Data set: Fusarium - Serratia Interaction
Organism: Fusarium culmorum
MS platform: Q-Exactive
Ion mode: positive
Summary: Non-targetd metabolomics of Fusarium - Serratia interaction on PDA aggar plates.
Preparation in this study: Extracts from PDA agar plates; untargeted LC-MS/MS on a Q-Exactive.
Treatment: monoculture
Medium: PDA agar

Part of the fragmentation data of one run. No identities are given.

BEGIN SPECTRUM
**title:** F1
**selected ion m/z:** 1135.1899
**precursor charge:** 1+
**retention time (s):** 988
mz | INTENSITY
548.071 | 100
579.090 | 56
531.069 | 12
549.079 | 6
561.078 | 5
547.065 | 3
END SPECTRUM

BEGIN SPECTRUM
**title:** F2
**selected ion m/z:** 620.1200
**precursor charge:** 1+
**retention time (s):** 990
mz | INTENSITY
548.071 | 100
579.090 | 32
531.068 | 14
549.078 | 6
561.080 | 6
547.065 | 3
END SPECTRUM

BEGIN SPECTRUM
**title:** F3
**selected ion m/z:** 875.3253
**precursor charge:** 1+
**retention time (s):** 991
mz | INTENSITY
548.071 | 100
579.090 | 49
549.079 | 11
531.064 | 5
550.076 | 4
561.073 | 3
622.676 | 3
191.136 | 3
542.272 | 3
326.212 | 3
164.908 | 2
76.081 | 2
END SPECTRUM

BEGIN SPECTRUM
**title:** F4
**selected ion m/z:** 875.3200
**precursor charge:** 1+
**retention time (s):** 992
mz | INTENSITY
548.071 | 100
579.089 | 46
531.065 | 12
549.077 | 4
561.085 | 4
513.583 | 3
720.405 | 3
356.023 | 3
157.881 | 3
244.008 | 3
249.192 | 2
146.111 | 2
END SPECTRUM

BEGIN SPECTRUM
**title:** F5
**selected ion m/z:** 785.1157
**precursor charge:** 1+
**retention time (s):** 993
mz | INTENSITY
785.114 | 100
753.088 | 49
710.071 | 10
722.066 | 9
481.865 | 6
392.396 | 6
296.346 | 6
247.954 | 5
104.998 | 5
END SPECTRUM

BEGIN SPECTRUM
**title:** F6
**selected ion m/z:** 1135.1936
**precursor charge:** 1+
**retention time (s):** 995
mz | INTENSITY
548.072 | 100
579.090 | 52
531.070 | 12
549.074 | 7
561.080 | 3
547.065 | 3
648.564 | 2
487.958 | 2
END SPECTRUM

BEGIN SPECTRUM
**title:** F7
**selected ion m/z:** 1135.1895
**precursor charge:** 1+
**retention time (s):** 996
mz | INTENSITY
548.071 | 100
579.090 | 62
531.067 | 16
549.078 | 7
561.078 | 3
781.585 | 2
END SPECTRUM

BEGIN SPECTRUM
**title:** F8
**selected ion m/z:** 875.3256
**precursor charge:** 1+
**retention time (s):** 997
mz | INTENSITY
548.072 | 100
579.090 | 55
531.070 | 13
561.081 | 5
549.078 | 4
547.067 | 3
END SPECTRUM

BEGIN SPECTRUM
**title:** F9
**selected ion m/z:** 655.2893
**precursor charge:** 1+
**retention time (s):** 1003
mz | INTENSITY
142.939 | 100
655.287 | 39
535.338 | 15
495.997 | 3
244.216 | 2
79.963 | 2
END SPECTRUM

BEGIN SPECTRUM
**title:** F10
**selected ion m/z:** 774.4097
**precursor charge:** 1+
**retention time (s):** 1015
mz | INTENSITY
517.298 | 100
419.329 | 28
393.173 | 16
437.342 | 12
401.320 | 7
267.209 | 6
277.195 | 6
195.117 | 5
183.118 | 5
155.085 | 5
157.101 | 5
109.101 | 5
163.149 | 5
211.148 | 5
199.147 | 5
293.191 | 4
169.101 | 4
419.189 | 4
END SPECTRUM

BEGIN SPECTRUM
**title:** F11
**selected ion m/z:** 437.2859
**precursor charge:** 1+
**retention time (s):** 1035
mz | INTENSITY
437.287 | 100
205.086 | 42
233.190 | 38
215.180 | 2
159.117 | 1
177.091 | 1
175.149 | 1
END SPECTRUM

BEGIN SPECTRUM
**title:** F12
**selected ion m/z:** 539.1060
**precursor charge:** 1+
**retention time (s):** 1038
mz | INTENSITY
539.104 | 100
455.075 | 12
511.068 | 12
496.078 | 11
493.089 | 11
511.099 | 10
483.063 | 4
267.065 | 4
521.089 | 3
465.054 | 3
508.082 | 3
483.111 | 3
465.105 | 3
480.087 | 2
267.255 | 2
524.069 | 2
166.202 | 2
91.991 | 2
END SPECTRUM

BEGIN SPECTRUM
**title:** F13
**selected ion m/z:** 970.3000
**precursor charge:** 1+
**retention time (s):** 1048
mz | INTENSITY
213.128 | 100
241.122 | 52
157.102 | 40
185.133 | 37
594.074 | 28
639.116 | 22
624.088 | 14
640.122 | 13
680.140 | 13
273.147 | 10
142.079 | 8
524.089 | 7
336.682 | 7
249.925 | 7
143.085 | 7
173.097 | 7
281.117 | 7
END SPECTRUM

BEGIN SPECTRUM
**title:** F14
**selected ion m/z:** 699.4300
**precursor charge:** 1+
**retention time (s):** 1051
mz | INTENSITY
699.421 | 100
324.117 | 31
398.303 | 10
307.089 | 10
279.096 | 7
303.269 | 6
196.058 | 2
164.921 | 2
123.054 | 2
95.085 | 2
580.374 | 1
461.888 | 1
179.805 | 1
322.064 | 1
END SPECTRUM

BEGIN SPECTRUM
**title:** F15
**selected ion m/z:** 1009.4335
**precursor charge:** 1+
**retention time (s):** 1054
mz | INTENSITY
467.314 | 100
294.050 | 61
565.111 | 24
END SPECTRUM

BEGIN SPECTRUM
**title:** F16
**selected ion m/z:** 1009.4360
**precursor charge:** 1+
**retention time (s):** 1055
mz | INTENSITY
467.314 | 100
294.050 | 66
565.110 | 26
END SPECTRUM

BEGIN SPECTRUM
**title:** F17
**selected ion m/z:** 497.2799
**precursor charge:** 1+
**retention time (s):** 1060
mz | INTENSITY
497.282 | 100
371.220 | 31
325.214 | 18
353.211 | 4
479.278 | 1
405.699 | 1
266.804 | 1
195.198 | 1
158.016 | 1
148.851 | 1
END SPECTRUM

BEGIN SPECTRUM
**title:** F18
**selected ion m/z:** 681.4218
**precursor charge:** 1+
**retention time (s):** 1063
mz | INTENSITY
681.421 | 100
142.939 | 37
640.293 | 11
553.363 | 9
636.405 | 3
534.367 | 3
649.729 | 2
663.950 | 2
94.120 | 2
593.515 | 2
364.045 | 2
109.017 | 2
120.872 | 2
END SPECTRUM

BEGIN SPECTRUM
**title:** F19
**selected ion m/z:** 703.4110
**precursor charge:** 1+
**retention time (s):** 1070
mz | INTENSITY
703.413 | 100
405.198 | 22
184.073 | 14
547.298 | 8
185.077 | 2
86.097 | 2
END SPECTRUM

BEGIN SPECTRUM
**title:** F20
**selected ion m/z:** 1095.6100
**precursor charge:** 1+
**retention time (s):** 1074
mz | INTENSITY
501.304 | 100
403.337 | 15
421.346 | 15
123.117 | 6
309.258 | 4
107.086 | 4
277.196 | 3
1063.603 | 3
519.298 | 3
267.211 | 3
199.147 | 3
95.086 | 3
83.085 | 3
518.300 | 3
882.965 | 3
336.848 | 3
135.054 | 2
END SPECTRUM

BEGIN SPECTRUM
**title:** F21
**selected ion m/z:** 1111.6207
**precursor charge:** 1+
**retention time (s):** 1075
mz | INTENSITY
517.299 | 100
309.257 | 23
437.341 | 11
123.117 | 7
335.273 | 5
81.070 | 5
95.086 | 4
321.259 | 4
183.117 | 4
419.329 | 4
401.320 | 3
393.171 | 3
163.149 | 2
267.212 | 2
107.085 | 2
169.101 | 2
END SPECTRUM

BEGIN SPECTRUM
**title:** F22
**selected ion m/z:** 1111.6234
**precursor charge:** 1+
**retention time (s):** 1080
mz | INTENSITY
517.299 | 100
309.257 | 23
437.342 | 12
123.117 | 7
335.274 | 5
267.211 | 5
95.086 | 4
401.322 | 2
419.329 | 2
157.102 | 2
END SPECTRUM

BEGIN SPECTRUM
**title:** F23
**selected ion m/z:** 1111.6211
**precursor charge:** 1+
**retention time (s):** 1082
mz | INTENSITY
517.299 | 100
309.258 | 20
437.342 | 12
123.117 | 5
267.211 | 5
95.086 | 4
419.330 | 4
335.273 | 4
195.117 | 3
401.320 | 3
81.070 | 3
321.258 | 3
END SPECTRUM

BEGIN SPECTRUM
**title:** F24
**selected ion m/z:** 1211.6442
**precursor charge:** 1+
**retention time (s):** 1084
mz | INTENSITY
519.345 | 100
441.313 | 65
539.282 | 44
459.324 | 43
419.331 | 25
537.356 | 16
401.320 | 7
183.116 | 6
439.299 | 5
290.920 | 5
437.342 | 5
501.332 | 4
338.164 | 4
890.858 | 4
448.901 | 4
210.862 | 4
331.122 | 4
350.793 | 4
END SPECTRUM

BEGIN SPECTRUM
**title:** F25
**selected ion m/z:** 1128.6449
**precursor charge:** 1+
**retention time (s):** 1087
mz | INTENSITY
517.298 | 100
419.330 | 36
437.343 | 19
401.321 | 12
267.210 | 11
393.173 | 11
375.303 | 10
309.257 | 9
319.242 | 9
295.206 | 5
95.085 | 4
293.191 | 4
277.195 | 4
251.179 | 4
169.102 | 4
123.117 | 4
195.116 | 3
109.101 | 3
END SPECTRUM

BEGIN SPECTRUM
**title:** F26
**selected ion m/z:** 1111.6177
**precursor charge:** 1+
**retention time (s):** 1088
mz | INTENSITY
517.298 | 100
309.257 | 22
437.340 | 14
123.117 | 6
419.330 | 5
401.322 | 5
335.272 | 4
121.101 | 3
267.211 | 2
197.132 | 2
321.258 | 2
275.180 | 2
183.117 | 2
END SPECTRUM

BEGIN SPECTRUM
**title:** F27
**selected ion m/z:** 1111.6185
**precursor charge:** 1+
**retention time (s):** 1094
mz | INTENSITY
517.298 | 100
309.257 | 24
437.341 | 15
123.117 | 8
419.331 | 5
321.260 | 5
85.101 | 3
81.070 | 3
195.117 | 2
95.086 | 2
169.101 | 2
107.085 | 2
223.149 | 2
235.151 | 2
265.195 | 2
END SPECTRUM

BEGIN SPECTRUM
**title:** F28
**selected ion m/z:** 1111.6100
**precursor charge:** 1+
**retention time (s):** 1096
mz | INTENSITY
517.298 | 100
309.257 | 25
437.343 | 11
123.117 | 7
335.272 | 5
267.211 | 5
419.329 | 5
95.086 | 3
293.190 | 2
275.178 | 2
85.101 | 2
107.085 | 2
END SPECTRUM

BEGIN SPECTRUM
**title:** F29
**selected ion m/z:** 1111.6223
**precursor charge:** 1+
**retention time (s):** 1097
mz | INTENSITY
517.298 | 100
309.258 | 23
437.342 | 15
123.117 | 7
335.273 | 7
267.211 | 5
277.194 | 3
95.086 | 2
321.258 | 2
393.173 | 2
183.116 | 2
END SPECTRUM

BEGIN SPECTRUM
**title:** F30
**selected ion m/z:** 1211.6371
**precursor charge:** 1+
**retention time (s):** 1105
mz | INTENSITY
519.346 | 100
441.312 | 71
459.323 | 38
539.282 | 31
419.332 | 30
437.340 | 9
401.319 | 9
537.351 | 9
501.337 | 8
754.986 | 7
443.327 | 7
263.180 | 6
555.367 | 6
276.090 | 5
639.389 | 5
137.933 | 5
167.084 | 5
81.002 | 4
END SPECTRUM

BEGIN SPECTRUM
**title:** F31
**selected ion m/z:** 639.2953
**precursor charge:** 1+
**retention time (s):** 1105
mz | INTENSITY
142.939 | 100
639.301 | 30
181.026 | 11
369.181 | 10
611.324 | 6
430.500 | 4
579.286 | 4
519.341 | 3
241.065 | 3
524.624 | 3
147.117 | 3
387.855 | 3
376.380 | 3
313.119 | 3
261.767 | 3
113.016 | 2
END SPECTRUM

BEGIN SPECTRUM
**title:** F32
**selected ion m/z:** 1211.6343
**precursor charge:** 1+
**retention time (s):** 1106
mz | INTENSITY
519.346 | 100
441.313 | 50
459.325 | 39
539.280 | 33
419.330 | 23
437.340 | 17
537.355 | 9
501.331 | 7
183.118 | 7
811.064 | 5
169.100 | 5
427.298 | 4
END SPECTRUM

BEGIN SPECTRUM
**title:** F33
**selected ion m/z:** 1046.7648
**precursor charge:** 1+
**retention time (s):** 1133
mz | INTENSITY
437.341 | 100
313.216 | 16
267.211 | 11
419.331 | 4
339.232 | 4
197.132 | 4
83.086 | 4
169.101 | 4
211.148 | 4
95.086 | 4
183.117 | 4
401.320 | 4
157.101 | 4
307.240 | 4
381.279 | 4
311.201 | 4
109.101 | 3
171.117 | 3
END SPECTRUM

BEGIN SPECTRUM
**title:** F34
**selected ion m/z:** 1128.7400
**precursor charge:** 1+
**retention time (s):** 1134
mz | INTENSITY
437.342 | 100
313.216 | 19
267.210 | 10
295.205 | 7
211.149 | 6
401.321 | 5
95.085 | 5
367.158 | 4
157.101 | 3
183.117 | 3
223.148 | 3
209.133 | 3
393.172 | 3
109.101 | 2
287.202 | 2
307.241 | 2
159.117 | 2
185.132 | 2
END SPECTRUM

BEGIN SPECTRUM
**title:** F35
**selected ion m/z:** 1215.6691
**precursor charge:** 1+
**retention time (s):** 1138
mz | INTENSITY
521.360 | 100
443.328 | 48
461.339 | 18
539.371 | 18
295.205 | 5
557.381 | 5
521.283 | 4
503.348 | 4
269.188 | 3
935.915 | 3
157.102 | 3
327.194 | 3
270.195 | 3
1024.088 | 3
425.317 | 2
END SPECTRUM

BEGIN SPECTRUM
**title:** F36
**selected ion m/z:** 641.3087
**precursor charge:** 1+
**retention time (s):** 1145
mz | INTENSITY
142.939 | 100
641.309 | 27
521.359 | 10
585.257 | 8
437.686 | 3
529.194 | 3
446.296 | 3
298.898 | 2
110.080 | 2
206.110 | 2
END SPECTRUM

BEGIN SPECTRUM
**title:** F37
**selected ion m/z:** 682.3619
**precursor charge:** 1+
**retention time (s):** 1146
mz | INTENSITY
142.939 | 100
641.310 | 42
581.238 | 17
637.306 | 16
521.360 | 11
525.180 | 10
337.024 | 8
393.085 | 5
469.116 | 3
83.049 | 2
END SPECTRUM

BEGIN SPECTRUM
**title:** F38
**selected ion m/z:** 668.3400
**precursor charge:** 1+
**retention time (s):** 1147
mz | INTENSITY
637.306 | 100
581.243 | 100
525.181 | 43
337.023 | 43
393.087 | 21
469.117 | 16
147.117 | 12
83.049 | 5
239.048 | 4
527.484 | 3
413.052 | 3
555.371 | 3
446.791 | 3
558.445 | 3
551.784 | 2
105.106 | 2
END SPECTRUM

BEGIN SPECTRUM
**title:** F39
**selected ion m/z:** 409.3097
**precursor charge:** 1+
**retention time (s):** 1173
mz | INTENSITY
83.086 | 100
409.306 | 94
125.132 | 80
267.175 | 47
183.117 | 42
171.117 | 37
265.158 | 32
109.101 | 28
249.164 | 27
95.086 | 26
81.070 | 24
391.298 | 23
155.086 | 21
223.148 | 18
197.133 | 16
173.096 | 16
225.163 | 15
195.117 | 15
END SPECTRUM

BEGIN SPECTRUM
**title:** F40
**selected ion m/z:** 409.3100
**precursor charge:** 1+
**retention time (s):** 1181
mz | INTENSITY
283.206 | 100
163.148 | 88
83.086 | 87
107.085 | 81
95.086 | 73
284.178 | 69
267.173 | 67
81.070 | 67
109.101 | 65
391.297 | 60
157.102 | 59
229.158 | 58
93.070 | 48
173.096 | 45
123.117 | 43
135.117 | 41
172.115 | 40
145.101 | 40
END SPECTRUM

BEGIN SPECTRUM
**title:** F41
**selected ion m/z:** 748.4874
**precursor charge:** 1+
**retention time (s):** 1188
mz | INTENSITY
748.487 | 100
167.980 | 32
427.221 | 12
492.246 | 10
124.938 | 10
185.991 | 9
415.223 | 5
301.211 | 5
89.060 | 3
449.205 | 3
183.985 | 3
648.807 | 3
330.077 | 2
181.009 | 2
END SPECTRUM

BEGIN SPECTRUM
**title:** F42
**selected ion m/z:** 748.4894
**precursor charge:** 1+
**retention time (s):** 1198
mz | INTENSITY
748.490 | 100
167.980 | 35
427.222 | 15
185.990 | 14
124.938 | 12
492.248 | 8
301.212 | 7
415.224 | 7
470.415 | 6
449.206 | 6
465.351 | 5
176.993 | 3
437.207 | 3
705.447 | 3
142.948 | 2
480.247 | 2
313.214 | 2
236.028 | 1
END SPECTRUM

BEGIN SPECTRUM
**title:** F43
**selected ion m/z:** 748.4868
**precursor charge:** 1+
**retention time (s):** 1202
mz | INTENSITY
748.486 | 100
167.980 | 31
124.937 | 14
427.221 | 12
185.990 | 10
492.246 | 9
449.204 | 7
301.211 | 7
415.221 | 6
437.199 | 5
176.992 | 5
470.412 | 2
480.246 | 2
313.212 | 2
705.445 | 2
226.022 | 2
465.346 | 1
245.150 | 1
END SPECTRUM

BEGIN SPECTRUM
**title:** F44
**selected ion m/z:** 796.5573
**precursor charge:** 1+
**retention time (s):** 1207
mz | INTENSITY
184.073 | 100
86.097 | 11
125.000 | 6
END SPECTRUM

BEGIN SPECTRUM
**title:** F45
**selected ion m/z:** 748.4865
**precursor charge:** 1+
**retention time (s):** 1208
mz | INTENSITY
748.485 | 100
167.980 | 28
427.222 | 16
492.244 | 12
124.937 | 11
415.225 | 8
185.990 | 7
449.202 | 7
301.211 | 6
176.992 | 5
705.436 | 5
313.208 | 4
437.203 | 2
480.245 | 2
649.498 | 1
169.791 | 1
291.073 | 1
606.547 | 1
END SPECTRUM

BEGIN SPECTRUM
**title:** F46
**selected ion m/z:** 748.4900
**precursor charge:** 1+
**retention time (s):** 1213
mz | INTENSITY
167.980 | 100
124.937 | 41
185.990 | 40
427.224 | 37
492.247 | 34
415.220 | 25
449.203 | 17
301.210 | 16
437.202 | 8
705.443 | 8
313.211 | 8
176.992 | 7
226.023 | 6
480.244 | 5
379.396 | 4
END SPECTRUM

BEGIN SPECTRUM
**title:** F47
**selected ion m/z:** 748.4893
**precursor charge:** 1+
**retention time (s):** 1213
mz | INTENSITY
748.487 | 100
167.980 | 32
124.938 | 13
427.222 | 12
185.991 | 10
492.244 | 8
449.199 | 6
415.219 | 6
301.209 | 6
176.992 | 6
313.209 | 5
437.202 | 3
705.441 | 3
142.948 | 2
480.239 | 2
189.021 | 1
95.085 | 1
607.524 | 1
END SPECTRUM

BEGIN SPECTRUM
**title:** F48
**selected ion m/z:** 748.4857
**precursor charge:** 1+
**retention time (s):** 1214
mz | INTENSITY
748.486 | 100
167.980 | 38
427.223 | 15
124.937 | 15
185.990 | 12
492.248 | 12
449.202 | 8
176.992 | 5
415.222 | 5
301.209 | 5
437.201 | 5
480.245 | 3
226.022 | 3
705.430 | 2
313.209 | 2
669.786 | 2
589.110 | 1
126.898 | 1
END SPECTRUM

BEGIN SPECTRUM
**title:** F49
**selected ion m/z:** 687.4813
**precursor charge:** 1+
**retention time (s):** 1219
mz | INTENSITY
687.481 | 100
543.363 | 60
351.215 | 27
575.388 | 23
557.379 | 21
561.373 | 8
553.370 | 8
531.367 | 7
207.099 | 7
390.956 | 6
407.248 | 6
156.120 | 6
75.977 | 6
95.085 | 5
END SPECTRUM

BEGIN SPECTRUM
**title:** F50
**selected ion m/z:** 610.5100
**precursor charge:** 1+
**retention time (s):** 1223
mz | INTENSITY
293.211 | 100
151.112 | 47
195.137 | 21
99.080 | 14
95.085 | 12
275.200 | 12
155.106 | 10
177.127 | 5
109.101 | 4
93.070 | 4
119.085 | 4
81.070 | 4
159.117 | 3
99.044 | 3
131.086 | 3
149.132 | 3
135.117 | 3
137.096 | 3
END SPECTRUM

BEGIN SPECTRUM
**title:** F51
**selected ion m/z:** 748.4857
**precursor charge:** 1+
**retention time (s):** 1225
mz | INTENSITY
748.486 | 100
167.980 | 38
427.224 | 14
449.204 | 10
492.244 | 10
124.937 | 6
185.990 | 5
301.210 | 4
415.221 | 4
705.440 | 4
480.249 | 4
176.991 | 3
437.201 | 3
357.313 | 2
113.840 | 2
175.977 | 2
END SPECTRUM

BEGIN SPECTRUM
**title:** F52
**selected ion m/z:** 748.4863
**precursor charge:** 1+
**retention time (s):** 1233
mz | INTENSITY
748.488 | 100
167.980 | 30
427.222 | 16
185.990 | 12
492.247 | 10
124.938 | 6
301.211 | 4
437.199 | 4
730.841 | 3
535.128 | 3
313.210 | 3
247.163 | 3
280.983 | 3
135.112 | 2
END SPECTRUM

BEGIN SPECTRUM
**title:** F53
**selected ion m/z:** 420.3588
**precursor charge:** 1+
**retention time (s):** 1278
mz | INTENSITY
420.360 | 100
168.078 | 95
167.071 | 35
153.055 | 16
139.076 | 13
136.052 | 8
125.060 | 7
181.086 | 3
140.081 | 2
149.060 | 2
END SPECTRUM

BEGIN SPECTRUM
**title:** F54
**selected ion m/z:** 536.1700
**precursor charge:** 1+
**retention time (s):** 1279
mz | INTENSITY
299.062 | 100
167.056 | 29
344.977 | 16
149.045 | 14
415.038 | 12
91.058 | 12
281.051 | 10
239.095 | 8
359.029 | 7
283.030 | 7
503.112 | 4
225.043 | 4
223.064 | 3
END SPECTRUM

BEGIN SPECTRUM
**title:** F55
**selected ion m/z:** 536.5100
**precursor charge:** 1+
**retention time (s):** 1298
mz | INTENSITY
262.253 | 100
277.179 | 11
280.263 | 11
94.065 | 7
250.253 | 7
209.117 | 6
518.492 | 6
221.117 | 5
295.190 | 4
133.101 | 4
93.070 | 4
256.264 | 3
END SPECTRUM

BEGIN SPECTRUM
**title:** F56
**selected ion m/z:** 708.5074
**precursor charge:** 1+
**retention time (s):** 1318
mz | INTENSITY
495.265 | 100
439.203 | 53
607.392 | 44
663.456 | 40
551.327 | 38
383.140 | 32
640.496 | 6
327.080 | 5
637.998 | 5
253.165 | 5
109.954 | 4
118.143 | 4
END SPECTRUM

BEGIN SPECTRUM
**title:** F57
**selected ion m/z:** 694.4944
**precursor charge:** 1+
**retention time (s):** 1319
mz | INTENSITY
495.266 | 100
439.204 | 51
551.328 | 46
607.393 | 42
663.458 | 32
383.140 | 27
327.079 | 11
329.044 | 2
318.185 | 2
END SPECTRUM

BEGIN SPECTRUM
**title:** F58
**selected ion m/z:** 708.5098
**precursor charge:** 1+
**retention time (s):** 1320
mz | INTENSITY
495.266 | 100
607.391 | 66
551.328 | 58
439.204 | 58
663.454 | 49
383.141 | 34
327.077 | 13
END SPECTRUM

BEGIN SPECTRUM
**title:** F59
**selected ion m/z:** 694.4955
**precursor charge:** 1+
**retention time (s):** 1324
mz | INTENSITY
495.266 | 100
607.391 | 56
439.203 | 51
551.328 | 47
663.454 | 41
383.141 | 27
327.078 | 12
END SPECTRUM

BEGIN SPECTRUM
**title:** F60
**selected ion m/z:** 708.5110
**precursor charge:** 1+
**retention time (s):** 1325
mz | INTENSITY
495.266 | 100
607.391 | 56
551.328 | 51
439.203 | 50
663.454 | 38
383.141 | 26
327.078 | 11
END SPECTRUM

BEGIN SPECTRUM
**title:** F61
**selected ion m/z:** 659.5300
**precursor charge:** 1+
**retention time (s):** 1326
mz | INTENSITY
659.521 | 100
319.225 | 27
375.250 | 10
377.264 | 4
657.928 | 3
570.101 | 3
502.445 | 3
329.223 | 3
252.015 | 3
164.993 | 2
97.107 | 2
159.168 | 2
END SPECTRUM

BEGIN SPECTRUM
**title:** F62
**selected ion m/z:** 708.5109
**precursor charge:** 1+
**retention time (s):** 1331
mz | INTENSITY
495.266 | 100
607.390 | 73
551.328 | 57
663.454 | 57
439.204 | 51
383.142 | 28
327.076 | 6
380.807 | 4
699.829 | 4
END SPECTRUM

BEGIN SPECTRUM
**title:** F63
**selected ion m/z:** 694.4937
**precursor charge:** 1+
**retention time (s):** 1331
mz | INTENSITY
495.266 | 100
607.392 | 73
439.202 | 53
551.329 | 49
663.455 | 47
383.142 | 29
327.079 | 13
85.948 | 3
281.237 | 3
END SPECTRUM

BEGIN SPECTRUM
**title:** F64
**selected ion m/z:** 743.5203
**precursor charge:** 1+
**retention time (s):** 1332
mz | INTENSITY
463.282 | 100
743.523 | 53
355.224 | 20
117.144 | 3
377.064 | 2
636.718 | 2
541.877 | 2
506.551 | 2
314.730 | 2
108.903 | 2
181.210 | 2
END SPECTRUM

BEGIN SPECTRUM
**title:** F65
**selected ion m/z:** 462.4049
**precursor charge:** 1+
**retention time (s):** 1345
mz | INTENSITY
462.407 | 100
182.093 | 40
167.071 | 34
181.086 | 30
168.078 | 12
153.091 | 12
139.076 | 8
150.068 | 8
153.055 | 6
151.076 | 5
121.065 | 2
163.075 | 2
154.095 | 2
140.079 | 2
137.059 | 2
177.090 | 1
138.068 | 1
439.004 | 1
END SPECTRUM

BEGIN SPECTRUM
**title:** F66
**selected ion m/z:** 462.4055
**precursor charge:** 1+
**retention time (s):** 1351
mz | INTENSITY
462.406 | 100
182.093 | 43
181.086 | 33
167.070 | 19
153.091 | 13
150.068 | 7
151.075 | 7
154.095 | 4
139.075 | 4
121.065 | 4
137.060 | 2
153.054 | 1
341.403 | 1
168.076 | 1
152.081 | 1
434.407 | 1
224.990 | 1
138.068 | 1
END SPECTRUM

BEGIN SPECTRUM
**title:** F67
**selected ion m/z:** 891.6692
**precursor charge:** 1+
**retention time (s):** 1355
mz | INTENSITY
891.670 | 100
317.208 | 13
611.429 | 12
597.446 | 5
598.882 | 4
162.969 | 3
END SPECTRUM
